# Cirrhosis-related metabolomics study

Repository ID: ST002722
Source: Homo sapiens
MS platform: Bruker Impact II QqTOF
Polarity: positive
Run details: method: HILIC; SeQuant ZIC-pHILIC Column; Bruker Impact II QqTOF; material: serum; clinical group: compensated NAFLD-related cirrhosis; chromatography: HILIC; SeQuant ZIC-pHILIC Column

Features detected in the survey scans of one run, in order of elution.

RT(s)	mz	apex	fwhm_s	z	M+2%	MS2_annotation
159	444.281	6.2e3	18	-	-
159	356.229	5.1e3	15	-	-	C15H34NO8+
159	295.176	4.4e3	12	-	-
159	157.085	4.3e3	15	-	-
159	270.192	3.9e3	15	-	-
159	146.062	3.7e3	12	-	-
159	198.147	3.5e3	15	-	-
159	139.075	3.4e3	21	-	-
159	339.199	2.9e3	30	-	-
162	344.229	1.1e4	15	1	-	C14H30O8 [M+NH4]+
162	219.122	1.0e4	15	-	-	C10H19O5+
162	201.111	8.1e3	15	-	-	C10H17O4+
162	650.397	6.4e3	42	1	-
162	606.371	4.9e3	51	2	-
162	422.239	4.7e3	12	-	-
165	226.180	1.3e4	15	1	-
165	244.191	1.2e4	15	-	-
165	300.203	1.1e4	18	-	-	C12H26O7 [M+NH4]+
165	283.176	8.9e3	15	-	-
165	628.384	5.2e3	45	1	-
165	173.116	4.0e3	18	-	-
165	341.213	3.9e3	24	-	-
165	437.150	3.5e3	24	-	-
165	386.239	3.5e3	15	-	-
165	430.265	3.3e3	12	-	-
165	215.175	3.0e3	18	-	-
165	242.175	2.9e3	15	-	-
165	157.121	2.8e3	12	-	-
168	654.422	1.6e4	30	1	15
168	396.275	6.3e3	15	-	-
168	377.233	4.2e3	24	-	-
168	342.215	3.4e3	21	-	-	C14H32NO8+
168	361.226	3.0e3	18	-	-	C18H33O7+
171	239.149	4.5e4	15	1	-
171	256.176	1.0e4	18	-	-	C10H22O6 [M+NH4]+
171	694.424	6.8e3	51	1	-
171	672.412	6.3e3	54	2	-
171	205.107	6.1e3	15	-	-	C9H17O5+
171	716.438	5.6e3	59	2	-
171	375.217	5.6e3	27	1	-
171	173.080	4.6e3	30	-	-
171	151.074	4.1e3	15	-	-
171	190.107	3.0e3	15	-	-
174	187.096	1.5e4	18	1	-
174	372.276	4.2e3	18	-	-
174	169.085	4.2e3	36	-	-
174	650.900	3.8e3	48	-	-
174	185.116	3.6e3	21	-	-
174	135.101	3.1e3	15	-	-
174	628.886	3.0e3	45	2	-
177	195.122	1.4e5	15	1	2
177	165.111	1.0e4	15	1	23
177	133.085	6.3e3	15	-	-
177	212.149	6.1e3	15	-	-
177	89.060	4.9e3	15	-	-
177	273.171	4.2e3	21	-	-
180	353.232	4.9e3	30	-	-
183	114.091	2.4e4	15	1	-
183	184.132	9.6e3	12	-	-
183	201.159	8.4e3	18	-	-	C10H21N2O2+
183	202.143	7.9e3	15	-	-	C10H20NO3+
183	694.926	4.3e3	51	-	-
183	333.206	3.9e3	21	1	-
186	351.218	1.3e4	24	1	-	C20H31O5+
186	315.196	8.3e3	21	1	-	C20H27O3+
186	388.270	6.1e3	21	1	-
186	738.451	4.5e3	53	2	-
186	760.464	3.7e3	83	2	-
186	369.228	3.4e3	24	-	-
189	144.101	6.9e3	18	-	-	C7H14NO2+
189	198.148	4.2e3	12	-	-
192	171.101	5.6e3	59	-	-
192	153.090	5.0e3	59	-	-
192	192.105	3.0e3	12	-	-
197	114.066	3.1e3	122	-	-
203	151.095	5.6e4	15	1	-
203	439.165	1.6e4	54	1	37
203	168.122	5.8e3	15	-	-
203	89.060	5.7e3	15	-	-
206	185.127	1.3e5	18	1	-
206	126.091	1.2e4	18	-	-	C7H12NO+
206	125.107	5.0e3	18	-	-
206	143.117	3.1e3	15	-	-
209	333.145	3.6e4	27	1	3
215	238.090	3.2e4	27	1	5
215	100.076	1.0e4	15	-	-
215	583.256	7.1e3	62	-	-
224	584.260	3.0e3	65	1	-
227	452.278	3.0e3	54	-	-
230	581.241	3.6e3	71	-	-
233	435.252	3.3e3	54	1	-
236	220.154	5.7e3	18	-	-	C10H22NO4+
236	558.291	4.4e3	33	1	-
236	231.123	3.9e3	21	-	-
236	174.112	3.5e3	24	-	-
239	203.127	7.0e3	18	-	-
239	185.116	4.7e3	15	-	-
239	199.096	4.3e3	27	-	-
239	582.246	3.4e3	57	-	-
239	416.317	2.9e3	27	-	-
242	181.071	1.1e5	21	1	-
242	615.315	5.2e3	21	-	-
242	118.086	4.8e3	12	-	-
242	170.116	3.6e3	18	-	-
245	591.316	4.2e3	21	-	-
245	217.107	4.1e3	24	-	-
254	774.542	3.1e3	63	-	-
257	134.059	2.3e4	18	1	-
257	155.080	2.2e4	21	1	-
257	450.322	1.3e4	27	1	-	C26H44NO5+
257	128.070	1.1e4	21	-	-
257	232.154	9.9e3	42	1	-
257	227.175	8.3e3	18	-	-	C12H23N2O2+
257	151.086	4.5e3	21	-	-
257	467.349	4.1e3	24	-	-	C26H47N2O5+
257	214.143	3.8e3	45	-	-
257	437.149	3.3e3	30	-	-
257	432.312	3.0e3	27	-	-	C26H42NO4+
257	780.547	2.8e3	77	-	-
260	758.568	7.0e3	18	1	-	C42H80NO8P [M+H]+
260	206.138	4.9e3	12	-	-
260	109.076	3.6e3	18	-	-
260	237.133	3.5e3	21	-	-
260	782.564	3.4e3	18	-	-
260	760.583	3.0e3	21	-	-
263	340.260	1.1e4	12	-	-
263	703.575	6.3e3	9	1	-
263	701.560	3.6e3	9	-	-
263	789.153	2.9e3	42	-	-
266	568.340	7.6e3	15	1	-
266	570.355	4.6e3	15	1	-
266	150.057	4.5e3	9	-	-	C5H12NO2S+
266	548.369	3.8e3	18	-	-
269	524.371	3.6e5	18	1	5	C26H55NO7P+
269	522.356	1.3e5	21	1	-
269	520.340	4.8e4	27	1	-	C26H50NO7P [M+H]+
269	544.340	2.1e4	18	1	-	C28H51NO7P+
269	546.355	1.4e4	18	1	-
269	510.356	1.1e4	21	1	7
269	480.346	8.3e3	18	1	-	C24H51NO6P+
269	453.343	3.5e3	12	-	-
275	496.340	7.8e5	32	1	4	C24H51NO7P+
275	991.674	9.7e4	27	1	19
275	494.325	1.1e4	44	-	-
275	508.376	5.5e3	44	1	-
275	989.658	3.9e3	26	1	-
289	220.117	2.9e3	17	-	-	C9H18NO5+
292	203.090	5.6e3	20	-	-
292	185.080	4.6e3	17	-	-
295	189.111	1.2e4	26	1	-
295	171.100	8.1e3	47	1	-
295	583.255	5.4e3	47	1	-
295	206.138	4.4e3	50	-	-
295	223.117	3.8e3	17	-	-
307	253.128	3.0e3	15	-	-
310	558.292	2.8e4	21	1	8	C27H44NO11+
310	347.223	3.1e3	24	-	-
313	539.112	3.6e3	32	1	53
319	180.064	9.7e3	15	-	-
319	105.034	7.2e3	15	-	-
319	155.105	5.4e3	27	-	-
319	173.116	3.9e3	32	-	-
319	191.127	3.2e3	21	-	-	C9H19O4+
322	945.655	1.8e4	24	1	19
322	450.322	1.7e4	24	1	-	C26H44NO5+
322	432.312	4.4e3	21	-	-
325	243.134	4.1e4	15	1	-
325	692.448	6.3e3	12	-	-
325	467.348	5.7e3	18	1	-	C26H47N2O5+
325	899.632	4.7e3	18	1	-
325	782.558	3.2e3	30	-	-
328	973.683	5.2e3	24	1	-
328	760.581	4.0e3	21	-	-
328	806.565	3.4e3	33	1	-
331	758.569	9.2e3	18	1	-
331	784.579	3.5e3	27	1	-
331	786.600	3.4e3	18	-	-
337	524.371	2.1e5	93	1	6	C26H55NO7P+
337	546.355	7.1e3	87	-	-
337	1003.698	5.7e3	21	-	-
340	496.340	1.1e6	70	1	4	C24H51NO7P+
340	991.672	2.9e5	15	1	16
340	522.356	8.7e4	87	1	-
340	520.340	4.3e4	70	1	-	C26H50NO7P [M+H]+
340	494.324	2.0e4	62	1	-
340	989.660	1.5e4	15	1	-
340	544.340	1.1e4	70	1	-	C28H51NO7P+
340	510.356	1.0e4	90	-	-
340	977.666	9.6e3	21	1	19
340	480.346	5.0e3	93	1	-	C24H51NO6P+
343	961.649	2.0e4	12	1	54
343	466.317	1.4e4	12	1	106
343	482.325	1.3e4	39	-	-
343	536.335	6.6e3	27	1	16
343	560.335	5.7e3	24	1	-
343	562.350	3.6e3	27	-	-
343	478.291	3.2e3	33	1	-	C23H45NO7P+
343	484.344	3.1e3	15	-	-
346	454.293	1.3e4	27	1	-
346	949.627	4.7e3	18	1	24
